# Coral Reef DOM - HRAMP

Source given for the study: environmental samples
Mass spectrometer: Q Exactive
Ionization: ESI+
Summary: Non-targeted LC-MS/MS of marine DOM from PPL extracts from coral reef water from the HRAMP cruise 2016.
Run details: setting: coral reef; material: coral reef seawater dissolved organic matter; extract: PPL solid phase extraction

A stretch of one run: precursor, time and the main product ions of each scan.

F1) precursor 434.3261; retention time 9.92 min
93.0698; 7 | 112.1121; 100 | 164.1433; 2 | 177.1274; 5 | 398.3044; 10 | 416.3163; 47 | 434.3268; 88.

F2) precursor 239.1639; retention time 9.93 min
95.0854; 63 | 105.0700; 59 | 119.0856; 57 | 147.0803; 54 | 147.1166; 72 | 189.1271; 86 | 193.1222; 49 | 207.1380; 94 | 221.1172; 57 | 239.1644; 100.

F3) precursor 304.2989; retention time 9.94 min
91.0542; 46 | 212.2371; 28 | 304.2990; 100.

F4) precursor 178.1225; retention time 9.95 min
88.0218; 1 | 91.0543; 12 | 119.0492; 42 | 178.1226; 100.

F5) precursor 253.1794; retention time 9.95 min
95.0856; 4 | 97.0285; 8 | 123.0442; 5 | 141.0545; 49 | 151.1119; 4 | 179.1067; 16 | 179.1429; 4 | 197.1171; 100 | 221.1535; 4 | 253.1796; 18.

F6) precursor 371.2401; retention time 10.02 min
90.0914; 27 | 268.2628; 10 | 282.2786; 100 | 371.2419; 94.

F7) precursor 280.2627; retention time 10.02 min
81.0700; 86 | 83.0856; 56 | 95.0855; 100 | 97.1012; 38 | 109.1012; 74 | 121.1012; 36 | 123.1168; 35 | 245.2262; 79 | 263.2365; 68 | 280.2625; 52.

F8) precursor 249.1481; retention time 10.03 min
119.0856; 6 | 133.1010; 6 | 147.1167; 7 | 149.0961; 6 | 161.0959; 6 | 175.1118; 100 | 189.1273; 41 | 217.1228; 9 | 231.1382; 6 | 249.1485; 77.

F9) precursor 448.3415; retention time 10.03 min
107.0854; 3 | 112.1120; 94 | 117.9591; 2 | 164.1438; 4 | 191.1424; 2 | 266.2115; 3 | 312.1290; 5 | 412.3200; 12 | 430.3315; 46 | 448.3422; 100.

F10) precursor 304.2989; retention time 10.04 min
91.0542; 41 | 212.2372; 25 | 304.2991; 100.

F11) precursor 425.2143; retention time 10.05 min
81.0700; 2 | 95.0853; 2 | 109.1013; 2 | 121.1007; 1 | 123.1169; 2 | 343.1314; 66 | 357.1469; 11 | 425.2141; 100.

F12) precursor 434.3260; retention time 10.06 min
93.0700; 4 | 112.1121; 100 | 164.1432; 2 | 177.1269; 3 | 398.3048; 5 | 416.3158; 29 | 434.3266; 73.

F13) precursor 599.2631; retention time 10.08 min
142.9386; 25 | 311.1256; 100 | 599.2582; 15.

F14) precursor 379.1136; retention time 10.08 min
81.0699; 2 | 142.9386; 31 | 311.1256; 100.

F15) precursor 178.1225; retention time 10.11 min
88.0216; 1 | 91.0542; 11 | 119.0492; 41 | 178.1226; 100.

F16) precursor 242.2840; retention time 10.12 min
85.1012; 13 | 88.0757; 1 | 200.2007; 2 | 201.2041; 12 | 242.2841; 100.

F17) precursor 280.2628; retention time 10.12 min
81.0700; 91 | 83.0857; 45 | 95.0855; 100 | 97.1012; 40 | 109.1012; 62 | 123.1167; 33 | 133.1012; 34 | 245.2262; 64 | 263.2365; 64 | 280.2629; 41.

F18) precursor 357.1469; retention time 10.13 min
296.2941; 100 | 339.2300; 2 | 357.1473; 43.

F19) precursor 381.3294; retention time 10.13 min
129.0477; 13 | 131.0269; 2 | 145.0427; 18 | 347.2883; 2 | 349.1993; 1 | 351.1469; 9 | 363.3198; 6 | 365.2990; 3 | 381.3300; 100.

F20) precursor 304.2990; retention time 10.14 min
91.0542; 40 | 212.2372; 25 | 304.2991; 100.

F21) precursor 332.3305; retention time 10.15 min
91.0543; 7 | 117.0699; 3 | 119.0855; 100 | 136.1119; 2 | 149.0596; 2 | 212.2372; 19 | 332.3331; 54.

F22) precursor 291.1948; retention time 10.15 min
85.1014; 13 | 89.0598; 15 | 109.1011; 2 | 133.0856; 2 | 151.0966; 8 | 171.1175; 2 | 249.1846; 100 | 273.1844; 3 | 291.1946; 67.

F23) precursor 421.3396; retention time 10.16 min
80.9479; 1 | 90.9767; 1 | 126.0525; 39 | 158.9642; 1 | 216.9233; 1 | 293.2274; 3 | 296.2941; 21 | 318.2763; 32 | 363.3345; 41 | 421.3401; 100.

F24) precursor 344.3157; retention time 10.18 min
84.0446; 3 | 88.0758; 100 | 95.0854; 2 | 106.0862; 23 | 116.0706; 8 | 130.0498; 8 | 162.0761; 13 | 283.2627; 47 | 344.3159; 44.

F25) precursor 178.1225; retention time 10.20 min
88.0217; 1 | 91.0543; 13 | 119.0491; 42 | 178.1226; 100.

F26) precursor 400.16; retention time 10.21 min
85.0285; 2 | 291.1925; 2 | 296.2943; 16 | 297.2976; 76 | 318.2400; 100 | 359.1429; 8.

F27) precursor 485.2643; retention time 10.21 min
303.1126; 21 | 329.1646; 14 | 333.1596; 42 | 345.1960; 13 | 359.2120; 100 | 360.2198; 13 | 391.2379; 44 | 403.2011; 33 | 421.2117; 15 | 453.2389; 14.

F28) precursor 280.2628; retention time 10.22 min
81.0700; 81 | 83.0857; 45 | 95.0855; 100 | 97.1012; 38 | 109.1011; 66 | 123.1169; 31 | 133.1010; 42 | 245.2260; 71 | 263.2365; 75 | 280.2630; 48.

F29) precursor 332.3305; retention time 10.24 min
91.0542; 8 | 119.0855; 100 | 136.1123; 2 | 212.2372; 15 | 214.2531; 3 | 332.3311; 60.

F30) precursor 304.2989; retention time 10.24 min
91.0542; 39 | 212.2372; 25 | 304.2992; 100.

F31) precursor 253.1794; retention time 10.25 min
93.0699; 28 | 95.0856; 26 | 105.0699; 31 | 119.0856; 41 | 147.0804; 36 | 161.1326; 82 | 165.0911; 58 | 203.1432; 40 | 221.1537; 66 | 253.1796; 100.

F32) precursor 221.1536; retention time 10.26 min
95.0855; 15 | 105.0696; 20 | 119.0855; 21 | 133.1013; 16 | 137.0960; 14 | 147.0802; 19 | 147.1171; 14 | 161.1326; 36 | 203.1438; 28 | 221.1536; 100.

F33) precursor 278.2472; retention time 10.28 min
81.0700; 94 | 93.0698; 35 | 95.0856; 95 | 109.1012; 59 | 123.1166; 41 | 135.1166; 33 | 163.1479; 34 | 243.2108; 64 | 261.2211; 100 | 278.2470; 59.

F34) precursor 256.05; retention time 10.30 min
119.0730; 5 | 175.1355; 3 | 182.1260; 3 | 199.9891; 100 | 256.0516; 43.

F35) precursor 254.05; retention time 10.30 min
119.0729; 5 | 175.1358; 3 | 197.9912; 100 | 254.0537; 44.

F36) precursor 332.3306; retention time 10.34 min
91.0542; 39 | 119.0855; 8 | 212.2372; 1 | 240.2685; 23 | 332.3309; 100.

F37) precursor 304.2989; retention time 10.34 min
91.0543; 36 | 212.2373; 25 | 304.2993; 100.

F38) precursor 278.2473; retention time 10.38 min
81.0701; 100 | 93.0700; 33 | 95.0857; 100 | 107.0855; 33 | 109.1013; 58 | 121.1012; 38 | 163.1483; 31 | 243.2108; 60 | 261.2211; 80 | 278.2473; 40.

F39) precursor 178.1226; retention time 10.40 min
88.0219; 1 | 91.0543; 12 | 119.0493; 43 | 178.1227; 100.

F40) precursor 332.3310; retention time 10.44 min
91.0543; 38 | 119.0856; 10 | 212.2375; 1 | 240.2688; 23 | 332.3312; 100.

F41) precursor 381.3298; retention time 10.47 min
113.0167; 1 | 129.0479; 15 | 131.0272; 2 | 145.0429; 17 | 281.2660; 1 | 345.2750; 1 | 347.2880; 3 | 363.3196; 7 | 365.2986; 4 | 381.3300; 100.

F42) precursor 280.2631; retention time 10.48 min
81.0701; 83 | 83.0857; 49 | 95.0856; 100 | 97.1013; 36 | 109.1013; 65 | 123.1168; 30 | 133.1012; 33 | 245.2265; 58 | 263.2368; 58 | 280.2631; 38.

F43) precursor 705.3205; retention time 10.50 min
357.1474; 86 | 371.1631; 100 | 705.3214; 65.

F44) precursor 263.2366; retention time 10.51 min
81.0702; 65 | 93.0699; 23 | 95.0857; 57 | 109.1011; 34 | 119.0852; 13 | 121.1012; 14 | 123.1170; 22 | 133.1012; 15 | 245.2259; 41 | 263.2369; 100.

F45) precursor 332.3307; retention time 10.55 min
91.0543; 38 | 119.0856; 8 | 149.0597; 1 | 212.2375; 1 | 240.2687; 23 | 291.2308; 1 | 332.3311; 100.

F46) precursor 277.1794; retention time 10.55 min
119.0855; 5 | 147.0800; 5 | 161.0962; 40 | 179.1073; 6 | 203.1432; 72 | 217.1591; 16 | 221.1176; 31 | 235.1676; 5 | 245.1543; 5 | 277.1796; 100.

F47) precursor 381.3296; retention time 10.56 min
95.0159; 1 | 113.0164; 1 | 129.0479; 15 | 131.0273; 2 | 145.0429; 16 | 147.0220; 1 | 347.2880; 2 | 363.3198; 7 | 365.2982; 4 | 381.3301; 100.

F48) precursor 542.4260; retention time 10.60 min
85.1013; 18 | 87.0441; 5 | 89.0598; 100 | 117.0909; 5 | 133.0859; 54 | 177.1121; 18 | 243.2319; 7 | 287.2576; 4 | 371.2277; 9 | 525.3994; 12.

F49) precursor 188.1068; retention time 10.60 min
118.0650; 12 | 145.0885; 10 | 160.1120; 100 | 188.1067; 10.

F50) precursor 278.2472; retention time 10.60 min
81.0700; 98 | 93.0699; 36 | 95.0855; 100 | 107.0855; 33 | 109.1012; 60 | 121.1011; 37 | 123.1168; 32 | 135.1167; 35 | 243.2106; 54 | 261.2209; 78.

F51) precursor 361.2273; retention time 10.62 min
118.0650; 2 | 160.1121; 64 | 188.1069; 100 | 331.1799; 3 | 346.2001; 8 | 361.2276; 55.

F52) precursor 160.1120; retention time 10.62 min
100.0754; 1 | 118.0651; 12 | 129.8562; 1 | 130.0652; 1 | 131.0727; 1 | 132.0806; 2 | 144.0807; 4 | 145.0885; 26 | 160.1121; 100.

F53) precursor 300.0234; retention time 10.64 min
131.0728; 3 | 158.0965; 60 | 173.1199; 100 | 300.0237; 64.

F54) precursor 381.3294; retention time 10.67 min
113.0166; 1 | 129.0478; 14 | 131.0272; 3 | 145.0428; 15 | 147.0219; 1 | 345.2727; 1 | 347.2879; 2 | 363.3194; 7 | 365.2984; 3 | 381.3297; 100.

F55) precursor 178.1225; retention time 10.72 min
88.0217; 1 | 91.0542; 12 | 119.0492; 43 | 178.1224; 100.

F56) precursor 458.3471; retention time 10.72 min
85.1012; 24 | 89.0597; 76 | 121.0648; 67 | 133.0859; 65 | 165.0911; 46 | 209.1171; 19 | 247.2052; 17 | 291.2315; 25 | 315.1800; 100 | 441.3215; 30.

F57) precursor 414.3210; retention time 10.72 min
85.1013; 21 | 89.0598; 47 | 121.0648; 58 | 133.0858; 21 | 165.0911; 43 | 177.1121; 7 | 209.1174; 11 | 271.1537; 100 | 373.1627; 13 | 397.2947; 10.

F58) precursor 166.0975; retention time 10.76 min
84.0445; 3 | 124.0869; 100 | 125.0709; 10 | 125.0820; 6 | 148.0869; 3 | 149.0714; 5 | 166.0974; 44.

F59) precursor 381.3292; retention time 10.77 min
113.0165; 1 | 129.0478; 15 | 131.0273; 2 | 145.0427; 16 | 147.0220; 1 | 347.2887; 2 | 363.3189; 7 | 365.2979; 4 | 381.3297; 100.

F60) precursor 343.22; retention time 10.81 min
80.9479; 2 | 90.9766; 1 | 105.0334; 2 | 163.0750; 2 | 172.1121; 1 | 189.0778; 1 | 313.1680; 3 | 327.1849; 12 | 328.1929; 31 | 343.2172; 100.

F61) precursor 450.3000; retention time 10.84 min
89.0600; 6 | 278.1529; 5 | 293.1751; 5 | 320.1654; 5 | 320.2002; 12 | 335.2233; 5 | 338.1753; 37 | 362.2479; 11 | 394.2370; 27 | 450.2992; 100.

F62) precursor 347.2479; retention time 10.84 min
132.0808; 3 | 174.1277; 97 | 332.0596; 2 | 347.2491; 100.

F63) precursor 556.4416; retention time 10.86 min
85.1013; 16 | 87.0442; 10 | 89.0598; 100 | 117.0909; 7 | 133.0859; 63 | 177.1122; 21 | 257.2475; 8 | 301.2726; 4 | 371.2274; 7 | 539.4161; 11.

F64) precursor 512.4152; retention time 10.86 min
85.1013; 18 | 89.0598; 100 | 117.0911; 5 | 133.0859; 58 | 177.1121; 19 | 257.2468; 6 | 301.2728; 5 | 327.2005; 12 | 447.3463; 5 | 495.3890; 16.

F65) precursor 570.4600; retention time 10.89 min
85.1013; 22 | 87.0440; 5 | 89.0597; 100 | 99.1168; 4 | 117.0910; 7 | 133.0858; 67 | 177.1119; 24 | 371.2277; 21 | 447.3452; 5 | 553.4270; 7.

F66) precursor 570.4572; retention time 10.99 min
85.1013; 14 | 87.0442; 5 | 89.0598; 100 | 133.0860; 64 | 177.1122; 22 | 221.1388; 5 | 283.1744; 5 | 371.2282; 21 | 447.3485; 4 | 553.4302; 6.

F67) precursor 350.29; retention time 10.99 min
85.1013; 21 | 89.0598; 81 | 107.0703; 5 | 133.0859; 18 | 151.0965; 100 | 179.0913; 7 | 305.2680; 3 | 333.2997; 9.

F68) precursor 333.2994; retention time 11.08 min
85.1013; 18 | 89.0598; 100 | 91.9264; 3 | 103.0752; 2 | 107.0705; 3 | 133.0854; 12 | 151.0965; 44 | 240.2694; 2.

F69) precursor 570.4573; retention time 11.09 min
85.1015; 17 | 87.0442; 6 | 89.0598; 100 | 117.0910; 6 | 133.0859; 63 | 177.1120; 23 | 221.1384; 6 | 371.2282; 12 | 447.3458; 5 | 553.4312; 11.

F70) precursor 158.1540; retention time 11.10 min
99.0806; 2 | 102.0914; 35 | 158.1541; 100.

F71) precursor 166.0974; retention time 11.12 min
84.0445; 5 | 121.0759; 3 | 124.0869; 100 | 125.0709; 10 | 148.0869; 2 | 149.0710; 16 | 166.0975; 48.

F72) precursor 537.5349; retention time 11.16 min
281.2946; 31 | 282.2787; 100 | 299.3049; 26 | 537.5352; 9.

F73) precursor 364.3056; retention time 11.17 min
85.1013; 29 | 89.0598; 96 | 99.1167; 4 | 107.0701; 8 | 133.0860; 27 | 151.0966; 100 | 161.0815; 9 | 179.0915; 24 | 319.2838; 26 | 347.2791; 9.

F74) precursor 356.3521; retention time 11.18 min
81.0699; 18 | 83.0857; 30 | 95.0856; 21 | 97.1013; 30 | 109.1012; 15 | 121.1012; 16 | 135.1169; 17 | 303.3048; 23 | 321.3146; 32 | 338.3415; 100.

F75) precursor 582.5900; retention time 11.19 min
281.2946; 31 | 282.2787; 100 | 299.3050; 25 | 537.5351; 25.

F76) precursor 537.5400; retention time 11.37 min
281.2948; 26 | 282.2788; 100 | 299.3050; 19 | 537.5364; 7.

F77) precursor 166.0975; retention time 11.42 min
84.0446; 3 | 124.0870; 100 | 125.0710; 10 | 125.0821; 8 | 148.0869; 3 | 149.0709; 4 | 166.0975; 46.

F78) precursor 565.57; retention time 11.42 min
90.9767; 3 | 174.1276; 4 | 281.2947; 35 | 282.2788; 95 | 299.3053; 21 | 309.3254; 25 | 310.3098; 100 | 327.3362; 19 | 371.1660; 2 | 565.5652; 13.

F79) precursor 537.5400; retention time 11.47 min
90.9768; 3 | 107.9668; 3 | 281.2950; 32 | 282.2790; 100 | 299.3057; 21 | 310.3100; 3 | 537.5328; 6.

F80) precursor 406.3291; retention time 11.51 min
163.1118; 2 | 184.8888; 6 | 252.8766; 3 | 307.1548; 4 | 350.2119; 3 | 360.3240; 80 | 406.3285; 100.

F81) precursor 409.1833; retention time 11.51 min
89.0420; 5 | 116.0529; 75 | 128.1433; 2 | 172.1156; 100 | 204.0877; 24.

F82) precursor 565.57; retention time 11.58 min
281.2948; 30 | 282.2789; 100 | 299.3054; 26 | 309.3256; 26 | 310.3098; 99 | 327.3366; 23 | 565.5663; 20.

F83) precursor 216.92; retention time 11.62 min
80.9481; 100 | 90.9767; 30 | 107.9669; 15.

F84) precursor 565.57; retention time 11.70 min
281.2947; 26 | 282.2789; 88 | 299.3050; 20 | 309.3262; 28 | 310.3099; 100 | 327.3373; 18 | 565.5657; 16.

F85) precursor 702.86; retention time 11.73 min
90.9767; 33 | 158.9643; 44 | 226.9518; 100 | 294.9378; 5 | 362.9268; 16 | 430.9133; 5.

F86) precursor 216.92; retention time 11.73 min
80.9481; 100 | 90.9767; 30 | 107.9668; 15.

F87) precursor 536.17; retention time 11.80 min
91.0575; 11 | 149.0450; 12 | 167.0555; 30 | 225.0436; 5 | 239.0951; 9 | 281.0507; 10 | 299.0612; 100 | 344.9768; 15 | 359.0288; 10 | 415.0367; 16.

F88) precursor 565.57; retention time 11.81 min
281.2948; 29 | 282.2787; 100 | 299.3050; 23 | 309.3260; 29 | 310.3097; 97 | 327.3366; 20 | 565.5671; 16.

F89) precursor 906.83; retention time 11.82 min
90.9767; 10 | 91.0574; 7 | 158.9642; 16 | 226.9518; 38 | 299.0618; 3 | 359.0296; 3 | 362.9258; 9 | 430.9143; 13 | 569.5009; 40 | 906.8360; 100.

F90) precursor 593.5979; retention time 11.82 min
309.3259; 32 | 310.3098; 100 | 327.3367; 19 | 593.5964; 9.

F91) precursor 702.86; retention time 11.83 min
90.9767; 31 | 158.9642; 49 | 226.9517; 100 | 294.9388; 6 | 362.9269; 21 | 430.9120; 6.

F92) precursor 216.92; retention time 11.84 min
80.9481; 100 | 90.9767; 29 | 107.9669; 14.

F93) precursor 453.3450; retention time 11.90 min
80.9481; 16 | 90.9768; 15 | 94.1062; 2 | 103.9316; 2 | 158.9639; 2 | 255.2278; 2 | 371.1633; 16 | 385.1787; 55 | 453.3453; 100.

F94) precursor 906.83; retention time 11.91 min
90.9768; 10 | 158.9638; 17 | 167.0558; 5 | 225.0426; 5 | 226.9518; 41 | 299.0626; 6 | 362.9275; 12 | 430.9141; 11 | 569.5018; 38 | 906.8353; 100.

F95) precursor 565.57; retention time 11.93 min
281.2947; 29 | 282.2787; 100 | 299.3049; 22 | 309.3256; 26 | 310.3098; 96 | 327.3365; 22 | 565.5648; 16.

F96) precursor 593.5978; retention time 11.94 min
309.3258; 30 | 310.3098; 100 | 327.3371; 24 | 593.5961; 9.

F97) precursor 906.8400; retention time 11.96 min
90.9768; 1 | 91.0576; 5 | 158.9643; 4 | 226.9518; 10 | 355.0714; 1 | 359.0288; 2 | 362.9262; 1 | 569.5014; 34 | 605.1309; 1 | 906.8367; 100.

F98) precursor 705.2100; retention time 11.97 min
91.0574; 100 | 223.0637; 39 | 287.0068; 39 | 299.0593; 40 | 301.0587; 40 | 356.0711; 50 | 357.0678; 64 | 358.0694; 49 | 360.0286; 44 | 361.0277; 45.

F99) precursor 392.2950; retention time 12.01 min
158.0966; 2 | 173.1199; 4 | 280.1692; 17 | 320.2007; 14 | 336.2321; 100 | 392.2951; 31.

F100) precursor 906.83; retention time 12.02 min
90.9766; 14 | 91.0574; 7 | 158.9643; 23 | 226.9517; 54 | 355.0705; 7 | 359.0291; 6 | 362.9283; 12 | 430.9132; 16 | 569.5013; 35 | 906.8359; 100.
